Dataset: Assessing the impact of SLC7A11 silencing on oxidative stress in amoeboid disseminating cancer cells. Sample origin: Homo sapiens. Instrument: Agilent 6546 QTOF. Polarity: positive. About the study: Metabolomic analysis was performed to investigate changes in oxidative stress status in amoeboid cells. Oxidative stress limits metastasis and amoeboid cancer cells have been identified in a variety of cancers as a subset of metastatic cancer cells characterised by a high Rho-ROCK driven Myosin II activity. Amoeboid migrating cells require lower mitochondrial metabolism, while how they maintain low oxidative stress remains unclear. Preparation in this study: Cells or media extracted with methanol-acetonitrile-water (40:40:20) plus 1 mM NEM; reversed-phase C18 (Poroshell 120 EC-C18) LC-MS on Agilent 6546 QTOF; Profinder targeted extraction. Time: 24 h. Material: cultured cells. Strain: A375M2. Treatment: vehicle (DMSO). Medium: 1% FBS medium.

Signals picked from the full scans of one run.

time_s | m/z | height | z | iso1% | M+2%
419 | 254.184 | 8.3e4 | - | - | -
419 | 486.031 | 6.8e4 | 1 | 20 | -
419 | 565.218 | 6.5e4 | 1 | 29 | -
419 | 143.080 | 5.4e4 | - | - | -
419 | 581.184 | 4.1e4 | 1 | 31 | -
419 | 310.073 | 3.6e4 | 1 | 13 | 12
420 | 110.059 | 9.6e4 | 1 | 9 | -
420 | 316.086 | 6.2e4 | 1 | 14 | -
422 | 197.127 | 3.8e5 | 1 | 13 | -
423 | 339.200 | 5.5e5 | 1 | 20 | 3
423 | 465.315 | 4.9e5 | 1 | 27 | 4
423 | 361.182 | 3.7e4 | 1 | 19 | -
424 | 281.122 | 9.1e5 | 1 | 15 | 2
424 | 235.117 | 6.5e5 | 1 | 12 | 1
424 | 524.188 | 2.6e5 | 1 | 25 | 8
424 | 136.061 | 7.9e4 | - | - | -
424 | 257.111 | 6.9e4 | 1 | 16 | -
424 | 155.080 | 6.2e4 | 1 | 13 | -
425 | 211.106 | 1.5e5 | 1 | 13 | -
425 | 303.104 | 6.4e4 | 1 | 20 | -
426 | 353.216 | 9.5e4 | 1 | 19 | -
426 | 279.093 | 6.8e4 | 1 | 19 | 4
426 | 165.030 | 3.6e4 | 1 | 7 | -
428 | 355.141 | 4.0e4 | 1 | 24 | -
429 | 199.106 | 1.6e6 | 1 | 10 | 1
429 | 267.093 | 7.9e5 | 1 | 12 | 2
429 | 100.075 | 3.8e5 | 1 | 7 | -
429 | 183.111 | 7.5e4 | 1 | 11 | -
429 | 459.021 | 7.5e4 | 1 | 15 | 4
429 | 289.075 | 7.2e4 | 1 | 12 | -
429 | 157.096 | 3.7e4 | - | - | -
430 | 245.111 | 5.2e5 | 1 | 13 | 2
430 | 171.111 | 2.1e5 | 1 | 9 | -
430 | 326.130 | 3.6e4 | - | - | -
431 | 198.951 | 5.7e4 | - | - | -
432 | 327.114 | 5.7e4 | 1 | 16 | -
433 | 128.069 | 6.9e4 | 1 | 8 | -
433 | 328.195 | 4.8e4 | 1 | 17 | -
434 | 195.111 | 4.2e6 | 1 | 12 | 1
434 | 241.116 | 9.0e5 | 1 | 13 | 2
434 | 295.088 | 4.6e5 | - | - | -
434 | 130.049 | 2.1e5 | - | - | -
434 | 167.080 | 5.2e4 | 1 | 11 | -
434 | 583.152 | 4.6e4 | 1 | 27 | 9
435 | 295.138 | 1.7e5 | 1 | 19 | 3
435 | 299.119 | 1.6e5 | 1 | 14 | 3
435 | 249.133 | 6.5e4 | 1 | 13 | -
435 | 213.121 | 3.9e4 | - | - | -
436 | 263.098 | 2.5e6 | - | - | -
436 | 265.103 | 4.3e4 | 1 | 13 | -
440 | 181.096 | 8.1e5 | 1 | 10 | 1
440 | 285.080 | 4.0e4 | 1 | 14 | -
441 | 218.137 | 5.7e4 | 1 | 13 | -
442 | 204.038 | 1.1e5 | 1 | 7 | -
443 | 264.101 | 3.3e5 | - | - | -
443 | 503.207 | 7.0e4 | 1 | 22 | 6
443 | 184.041 | 5.1e4 | 1 | 10 | -
444 | 230.046 | 2.7e5 | 1 | 12 | 5
444 | 247.073 | 2.0e5 | 1 | 13 | 6
444 | 201.067 | 1.4e5 | 1 | 12 | 6
444 | 158.026 | 9.4e4 | 1 | 9 | 5
444 | 212.036 | 5.4e4 | 1 | 10 | -
444 | 202.051 | 4.3e4 | 1 | 12 | 32
444 | 113.004 | 3.9e4 | 1 | 9 | -
445 | 209.090 | 1.4e6 | 1 | 12 | 1
445 | 227.101 | 1.1e6 | 1 | 11 | 2
445 | 295.088 | 8.9e5 | 1 | 13 | 2
445 | 255.095 | 6.8e5 | 1 | 12 | -
445 | 273.106 | 5.2e5 | 1 | 14 | 2
445 | 126.054 | 4.6e5 | - | - | -
445 | 156.064 | 1.7e5 | 1 | 9 | -
445 | 487.015 | 9.8e4 | 1 | 16 | 5
445 | 143.080 | 7.1e4 | - | - | -
445 | 583.151 | 6.9e4 | 1 | 28 | 7
445 | 311.053 | 6.0e4 | 1 | 13 | -
445 | 317.069 | 4.3e4 | 1 | 13 | -
446 | 330.127 | 4.4e4 | 1 | 19 | -
446 | 313.080 | 4.0e4 | 1 | 14 | -
447 | 322.135 | 6.6e4 | 1 | 15 | -
448 | 257.055 | 2.0e6 | 1 | 10 | 5
449 | 491.120 | 1.7e5 | 1 | 22 | 13
449 | 190.015 | 1.4e5 | 1 | 7 | 7
449 | 253.114 | 6.0e4 | 1 | 13 | -
450 | 235.073 | 3.0e5 | 1 | 12 | 6
450 | 110.023 | 7.9e4 | 1 | 5 | -
452 | 396.258 | 4.1e6 | 1 | 22 | 3
452 | 197.127 | 7.1e5 | 1 | 12 | 1
452 | 200.138 | 1.1e5 | 1 | 13 | -
452 | 155.080 | 7.8e4 | 1 | 9 | -
452 | 254.184 | 5.5e4 | 1 | 18 | -
452 | 155.116 | 4.6e4 | 1 | 9 | -
452 | 124.074 | 4.0e4 | 1 | 12 | -
452 | 397.302 | 3.6e4 | - | - | -
453 | 110.059 | 9.3e4 | - | - | -
454 | 325.184 | 8.6e4 | 1 | 16 | -
455 | 200.090 | 8.6e4 | 1 | 13 | -
455 | 273.142 | 6.0e4 | 1 | 16 | -
455 | 227.136 | 5.3e4 | 1 | 10 | -
456 | 295.124 | 2.4e5 | 1 | 15 | 2
457 | 273.028 | 4.3e4 | 1 | 12 | 14
458 | 169.096 | 9.5e4 | 1 | 9 | -
459 | 408.258 | 1.8e6 | 1 | 24 | 4
459 | 240.169 | 1.4e5 | 1 | 13 | -
459 | 158.959 | 6.0e4 | - | - | -
460 | 397.205 | 1.8e5 | 1 | 25 | 5
460 | 209.126 | 6.0e4 | 1 | 15 | -
462 | 176.970 | 4.0e4 | - | - | -
463 | 302.194 | 4.7e4 | 1 | 18 | -
463 | 264.143 | 4.2e4 | 1 | 18 | -
464 | 118.919 | 7.0e4 | - | - | -
465 | 396.258 | 3.0e6 | 1 | 25 | 3
465 | 325.184 | 1.4e5 | 1 | 18 | 4
465 | 183.111 | 8.7e4 | 1 | 11 | -
465 | 379.231 | 7.6e4 | 1 | 26 | 4
465 | 155.080 | 6.0e4 | - | - | -
469 | 195.111 | 2.4e6 | 1 | 12 | 1
469 | 241.116 | 6.9e5 | 1 | 12 | 2
469 | 213.121 | 4.9e4 | 1 | 10 | -
469 | 142.085 | 3.8e4 | 1 | 8 | -
470 | 263.098 | 8.1e5 | 1 | 12 | 2
470 | 107.048 | 2.7e5 | - | - | -
470 | 104.057 | 1.3e5 | 1 | 6 | -
470 | 285.080 | 5.3e4 | 1 | 12 | -
470 | 118.064 | 4.2e4 | - | - | -
471 | 166.085 | 1.4e5 | 1 | 12 | 3
471 | 102.045 | 3.9e4 | - | - | -
472 | 485.355 | 1.7e5 | 1 | 35 | 6
473 | 468.278 | 1.3e5 | 1 | 29 | 5
473 | 313.221 | 4.3e4 | 1 | 20 | -
474 | 578.362 | 2.5e6 | 1 | 34 | 6
474 | 254.184 | 1.1e5 | - | - | -
476 | 120.080 | 4.8e6 | 1 | 10 | -
476 | 103.053 | 1.4e6 | - | - | -
476 | 105.044 | 2.0e5 | 1 | 8 | -
476 | 131.048 | 9.2e4 | 1 | 11 | -
476 | 119.072 | 5.9e4 | - | - | -
476 | 105.069 | 5.3e4 | 1 | 10 | -
477 | 220.116 | 4.4e5 | 1 | 10 | 2
477 | 202.106 | 1.1e5 | 1 | 11 | -
477 | 184.095 | 7.4e4 | 1 | 11 | -
478 | 258.063 | 7.9e4 | - | - | -
478 | 264.080 | 6.5e4 | 1 | 12 | -
478 | 477.172 | 5.4e4 | 1 | 19 | 6
481 | 453.315 | 1.1e6 | 1 | 26 | 5
481 | 434.025 | 6.9e4 | - | - | -
481 | 346.220 | 6.1e4 | 1 | 22 | -
482 | 197.127 | 5.8e4 | 1 | 14 | -
483 | 242.098 | 3.9e6 | 1 | 11 | 2
483 | 461.207 | 3.3e5 | 1 | 23 | 4
485 | 383.189 | 4.0e4 | 1 | 21 | -
486 | 306.099 | 5.4e4 | - | - | -
486 | 269.054 | 4.1e4 | 1 | 12 | -
487 | 485.355 | 4.7e4 | 1 | 30 | 7
488 | 302.194 | 9.8e4 | 1 | 19 | -
488 | 903.210 | 5.3e4 | - | - | -
488 | 468.278 | 4.2e4 | 1 | 29 | -
489 | 465.315 | 4.8e5 | 1 | 27 | 4
489 | 477.314 | 1.0e5 | 1 | 31 | 5
489 | 887.244 | 9.3e4 | 1 | 50 | 22
489 | 295.126 | 5.2e4 | 1 | 19 | -
489 | 252.168 | 3.7e4 | 1 | 17 | -
490 | 595.186 | 5.0e4 | 1 | 30 | 10
491 | 128.069 | 8.4e4 | - | - | -
492 | 433.136 | 1.1e7 | 1 | 22 | 7
492 | 304.094 | 2.3e6 | 1 | 14 | 5
492 | 201.067 | 1.0e6 | 1 | 10 | 5
492 | 865.264 | 9.4e5 | 1 | 39 | 18
492 | 158.026 | 4.3e5 | 1 | 8 | 5
492 | 370.104 | 1.8e5 | 1 | 20 | 6
492 | 416.109 | 1.2e5 | 1 | 18 | -
492 | 267.077 | 1.2e5 | 1 | 16 | -
492 | 330.109 | 1.0e5 | 1 | 17 | 7
492 | 126.054 | 9.1e4 | - | - | -
492 | 1297.391 | 7.2e4 | 1 | 75 | 36
492 | 415.125 | 7.0e4 | 1 | 37 | -
492 | 384.769 | 5.4e4 | 2 | 47 | -
492 | 186.056 | 4.7e4 | 1 | 12 | 11
493 | 358.104 | 1.1e6 | 1 | 16 | 6
493 | 287.067 | 4.8e5 | 1 | 14 | 3
493 | 212.036 | 2.1e5 | 1 | 13 | 5
493 | 113.004 | 1.0e5 | - | - | -
493 | 434.246 | 7.0e4 | 1 | 30 | -
493 | 312.098 | 4.2e4 | 1 | 25 | 9
496 | 286.083 | 4.6e4 | - | - | -
498 | 455.117 | 7.5e5 | 1 | 19 | 6
498 | 471.084 | 7.8e4 | 1 | 23 | 12
499 | 277.077 | 2.2e5 | 1 | 15 | 2
499 | 647.044 | 7.8e4 | 1 | 23 | 11
500 | 258.168 | 3.7e4 | 1 | 13 | -
501 | 346.219 | 6.4e4 | 1 | 26 | -
502 | 261.128 | 7.3e4 | 1 | 13 | -
503 | 585.370 | 8.9e4 | 1 | 39 | 9
503 | 295.137 | 3.6e4 | 1 | 18 | 38
505 | 384.769 | 1.6e5 | 2 | 54 | -
505 | 136.060 | 1.1e5 | 1 | 6 | -
505 | 298.094 | 3.7e4 | 1 | 14 | -
506 | 526.357 | 1.2e5 | 2 | 66 | -
506 | 118.919 | 7.5e4 | - | - | -
507 | 214.916 | 1.3e5 | - | - | -
507 | 196.906 | 1.1e5 | 1 | 2 | -
507 | 158.959 | 5.9e4 | - | - | -
510 | 362.756 | 7.0e4 | 2 | 48 | -
510 | 360.199 | 4.8e4 | 1 | 23 | -
510 | 629.396 | 4.4e4 | 1 | 40 | 8
511 | 232.152 | 5.2e5 | 1 | 13 | 2
511 | 173.079 | 7.8e4 | 1 | 12 | -
512 | 209.090 | 3.8e4 | - | - | -
513 | 155.080 | 4.7e4 | 1 | 10 | -
514 | 667.945 | 3.9e4 | 2 | 79 | -
516 | 585.370 | 8.4e4 | 1 | 41 | 10
517 | 823.588 | 6.2e4 | 3 | 90 | -
517 | 823.421 | 5.2e4 | 3 | 118 | -
517 | 706.078 | 4.6e4 | - | - | -
517 | 706.221 | 4.1e4 | - | - | -
517 | 988.305 | 3.7e4 | - | - | -
517 | 705.934 | 3.6e4 | - | - | -
518 | 988.104 | 3.8e4 | - | - | -
519 | 242.031 | 3.6e5 | 1 | 10 | 2
519 | 226.054 | 1.4e5 | 1 | 21 | 16
519 | 393.971 | 8.1e4 | 1 | 10 | 4
520 | 220.933 | 4.3e4 | - | - | -
520 | 284.008 | 4.1e4 | 2 | 21 | -
520 | 109.012 | 3.6e4 | - | - | -
521 | 124.990 | 1.5e5 | - | - | -
522 | 112.038 | 7.5e4 | - | - | -
523 | 177.053 | 1.7e5 | 2 | 20 | -
524 | 180.062 | 6.6e6 | 1 | 8 | 1
524 | 371.989 | 2.6e5 | 1 | 11 | 3
524 | 196.026 | 2.4e5 | 1 | 11 | -
524 | 521.304 | 1.7e5 | 1 | 32 | 6
524 | 127.057 | 1.4e5 | - | - | -
524 | 543.285 | 1.0e5 | 1 | 33 | 5
525 | 305.154 | 5.4e4 | 1 | 14 | -
525 | 356.011 | 5.4e4 | 1 | 23 | 23
525 | 135.969 | 3.7e4 | - | - | -
527 | 126.054 | 1.9e6 | - | - | -
527 | 113.022 | 1.2e6 | 1 | 6 | 1
527 | 353.978 | 4.5e4 | - | - | -
528 | 188.069 | 7.3e5 | 1 | 12 | 1
528 | 118.064 | 1.4e5 | 1 | 9 | -
528 | 205.095 | 1.4e5 | 1 | 12 | 2
528 | 158.080 | 7.5e4 | - | - | -
528 | 143.071 | 7.2e4 | - | - | -
528 | 399.104 | 6.6e4 | - | - | -
528 | 117.056 | 5.7e4 | - | - | -
528 | 400.113 | 4.2e4 | 1 | 19 | -
529 | 146.059 | 2.0e5 | 1 | 12 | -
529 | 144.079 | 1.4e5 | 1 | 12 | -
529 | 132.079 | 8.5e4 | 1 | 13 | -
529 | 159.090 | 7.7e4 | 1 | 12 | -
529 | 115.053 | 6.3e4 | 1 | 11 | -
529 | 170.058 | 5.5e4 | 1 | 11 | -
529 | 142.064 | 4.7e4 | - | - | -
529 | 130.064 | 4.0e4 | 1 | 10 | -
531 | 406.169 | 2.8e5 | 1 | 22 | 5
531 | 360.163 | 3.9e4 | 1 | 24 | -
533 | 316.209 | 3.0e5 | 1 | 19 | 3
533 | 473.166 | 5.9e4 | - | - | -
534 | 216.121 | 3.8e4 | 1 | 9 | -
536 | 197.127 | 6.1e6 | 1 | 12 | 1
536 | 243.132 | 3.4e5 | 1 | 13 | 2
536 | 287.095 | 7.7e4 | 1 | 14 | -
536 | 457.041 | 4.3e4 | 1 | 17 | -
536 | 143.080 | 3.7e4 | - | - | -
536 | 215.137 | 3.6e4 | 1 | 13 | -
537 | 265.113 | 9.6e4 | 1 | 13 | -
540 | 882.562 | 1.7e5 | 1 | 52 | 19
540 | 441.784 | 4.8e4 | 2 | 60 | -
542 | 214.916 | 1.3e5 | - | - | -
542 | 349.180 | 9.0e4 | 1 | 15 | 4
543 | 212.088 | 5.0e5 | 1 | 11 | 2
543 | 196.906 | 9.7e4 | - | - | -
543 | 118.919 | 7.1e4 | - | - | -
544 | 176.970 | 3.7e4 | - | - | -
545 | 599.385 | 3.5e5 | 1 | 38 | 8
545 | 583.372 | 6.1e4 | 2 | 80 | -
545 | 1165.737 | 5.9e4 | 1 | 76 | -
545 | 158.959 | 5.0e4 | - | - | -
546 | 578.361 | 2.8e5 | 1 | 33 | 6
547 | 249.155 | 3.9e4 | - | - | -
548 | 441.784 | 4.4e4 | 2 | 48 | -
549 | 590.361 | 2.2e5 | 1 | 36 | 7
549 | 882.561 | 1.5e5 | 1 | 52 | 18
553 | 261.121 | 7.0e5 | 1 | 15 | 2
553 | 165.053 | 6.1e4 | - | - | -
553 | 123.043 | 5.0e4 | 1 | 9 | -
553 | 488.130 | 4.4e4 | 1 | 30 | -
554 | 307.126 | 6.9e5 | 1 | 16 | 4
554 | 135.067 | 2.1e5 | 1 | 10 | -
554 | 329.108 | 1.0e5 | 1 | 18 | 4
554 | 351.090 | 6.5e4 | 1 | 20 | -
554 | 838.535 | 6.3e4 | 1 | 53 | 14
554 | 107.048 | 4.2e4 | - | - | -
554 | 198.951 | 3.6e4 | - | - | -
557 | 144.064 | 2.0e5 | 1 | 8 | -
557 | 393.206 | 7.4e4 | 1 | 17 | -
557 | 309.102 | 5.2e4 | - | - | -
558 | 126.054 | 3.6e6 | 1 | 7 | -
558 | 166.046 | 1.2e6 | 1 | 7 | 1
558 | 188.028 | 7.9e5 | 1 | 7 | 1
558 | 353.067 | 2.2e5 | 1 | 16 | 3
558 | 357.973 | 1.6e5 | 1 | 12 | 3
558 | 518.105 | 1.4e5 | 1 | 21 | 5
558 | 683.144 | 7.6e4 | 1 | 32 | 7
558 | 468.125 | 6.7e4 | 1 | 23 | 7
558 | 120.988 | 3.6e4 | 1 | 12 | -
559 | 325.068 | 9.6e5 | 1 | 14 | 2
559 | 309.091 | 3.0e5 | 1 | 25 | 17
559 | 138.021 | 2.3e5 | 1 | 7 | -
559 | 237.089 | 1.2e5 | 1 | 13 | -
559 | 599.385 | 9.2e4 | 1 | 43 | 10
559 | 220.933 | 6.1e4 | - | - | -
560 | 221.111 | 2.0e5 | 1 | 26 | 17
560 | 182.011 | 9.4e4 | - | - | -
560 | 379.954 | 7.8e4 | 1 | 10 | 5
560 | 281.078 | 5.5e4 | 1 | 15 | -
560 | 331.072 | 4.1e4 | 1 | 26 | -
561 | 316.209 | 1.2e5 | 1 | 19 | 3
561 | 347.050 | 4.7e4 | 1 | 17 | -
561 | 122.044 | 3.9e4 | - | - | -
565 | 555.359 | 5.8e4 | 1 | 34 | 10
565 | 118.919 | 4.8e4 | - | - | -
565 | 982.576 | 4.0e4 | 1 | 58 | 20
566 | 180.061 | 2.0e5 | 1 | 8 | -
566 | 246.168 | 6.7e4 | 1 | 14 | -
567 | 311.155 | 3.9e4 | 1 | 17 | -
568 | 261.121 | 1.4e6 | 1 | 16 | 2
568 | 329.108 | 1.0e6 | 1 | 18 | 3
568 | 307.126 | 4.2e5 | 1 | 18 | 3
568 | 135.067 | 3.9e5 | 1 | 10 | -
568 | 107.048 | 8.9e4 | 1 | 7 | -
568 | 165.053 | 8.5e4 | - | - | -
568 | 130.158 | 5.9e4 | 1 | 10 | -
568 | 123.043 | 5.2e4 | 1 | 8 | -
568 | 134.059 | 4.2e4 | - | - | -
570 | 772.090 | 8.0e4 | - | - | -
570 | 392.140 | 4.0e4 | 1 | 22 | -
570 | 370.157 | 3.7e4 | 1 | 25 | -
571 | 197.127 | 4.1e6 | 1 | 11 | 1
571 | 265.114 | 3.5e5 | 1 | 14 | 2
571 | 243.132 | 2.5e5 | 1 | 15 | 2
571 | 437.232 | 7.7e4 | 1 | 23 | -
571 | 144.064 | 7.4e4 | - | - | -
571 | 195.111 | 5.3e4 | 1 | 13 | 17
572 | 320.119 | 4.3e4 | 1 | 15 | -
573 | 181.095 | 8.9e5 | 1 | 10 | 1
573 | 229.098 | 5.4e5 | 1 | 12 | 5
573 | 275.103 | 2.8e5 | 1 | 14 | 5
573 | 133.030 | 6.6e4 | - | - | -
574 | 297.085 | 4.6e4 | 1 | 15 | 9
575 | 370.103 | 1.1e5 | 1 | 20 | 6
575 | 158.025 | 1.0e5 | 1 | 8 | 5
575 | 362.238 | 8.0e4 | 1 | 18 | -
575 | 209.090 | 6.1e4 | 1 | 17 | -
575 | 272.183 | 5.6e4 | 1 | 18 | -
575 | 212.035 | 4.3e4 | 1 | 14 | 8
576 | 558.183 | 7.3e6 | 1 | 28 | 8
576 | 1115.356 | 3.2e5 | 1 | 56 | 25
576 | 483.150 | 3.1e5 | 1 | 25 | 7
576 | 304.093 | 3.0e5 | 1 | 15 | 6
576 | 1137.337 | 2.6e5 | 1 | 55 | 29
576 | 201.067 | 2.2e5 | 1 | 10 | 6
576 | 267.077 | 8.3e4 | 1 | 16 | 7
576 | 287.067 | 8.1e4 | 1 | 16 | 6
576 | 559.233 | 8.0e4 | - | - | -
576 | 455.155 | 7.4e4 | 1 | 24 | 7
576 | 559.308 | 6.1e4 | - | - | -
576 | 1153.303 | 5.7e4 | 1 | 55 | -
576 | 255.095 | 5.5e4 | 1 | 15 | 7
576 | 291.092 | 4.7e4 | 1 | 18 | -
577 | 580.164 | 3.3e6 | 1 | 28 | 8
577 | 640.387 | 5.6e4 | 2 | 87 | -
577 | 581.214 | 3.9e4 | - | - | -
578 | 596.133 | 2.0e5 | 1 | 31 | 17
578 | 474.192 | 4.6e4 | 1 | 25 | -
579 | 298.568 | 8.4e4 | 2 | 28 | -
580 | 699.400 | 1.3e5 | 1 | 41 | 12
580 | 311.155 | 3.9e4 | 1 | 19 | -
580 | 602.145 | 3.7e4 | 1 | 30 | 11
582 | 743.426 | 7.6e4 | 1 | 51 | 12
582 | 174.184 | 5.3e4 | 1 | 15 | -
583 | 481.258 | 8.9e4 | 1 | 27 | 6
583 | 429.140 | 3.7e4 | 1 | 22 | 9
587 | 212.087 | 8.8e4 | 1 | 10 | -
591 | 300.214 | 9.5e4 | 1 | 21 | -
591 | 996.591 | 8.9e4 | 1 | 60 | 23
592 | 498.799 | 5.2e4 | 2 | 60 | -
593 | 525.284 | 7.5e4 | 1 | 28 | 8
595 | 558.182 | 4.7e5 | 1 | 28 | 9
595 | 703.408 | 9.5e4 | 1 | 40 | 11
595 | 580.163 | 7.1e4 | 1 | 29 | 11
595 | 725.389 | 6.2e4 | 1 | 40 | 13
595 | 429.140 | 3.8e4 | 1 | 21 | -
600 | 460.250 | 7.2e4 | 1 | 22 | 5
601 | 181.095 | 9.1e5 | 1 | 11 | 1
601 | 229.098 | 6.5e5 | 1 | 11 | 5
601 | 275.104 | 1.5e5 | 1 | 17 | 5
601 | 133.030 | 4.0e4 | - | - | -
602 | 297.085 | 2.9e5 | 1 | 15 | 5
602 | 416.224 | 8.1e4 | 1 | 23 | -
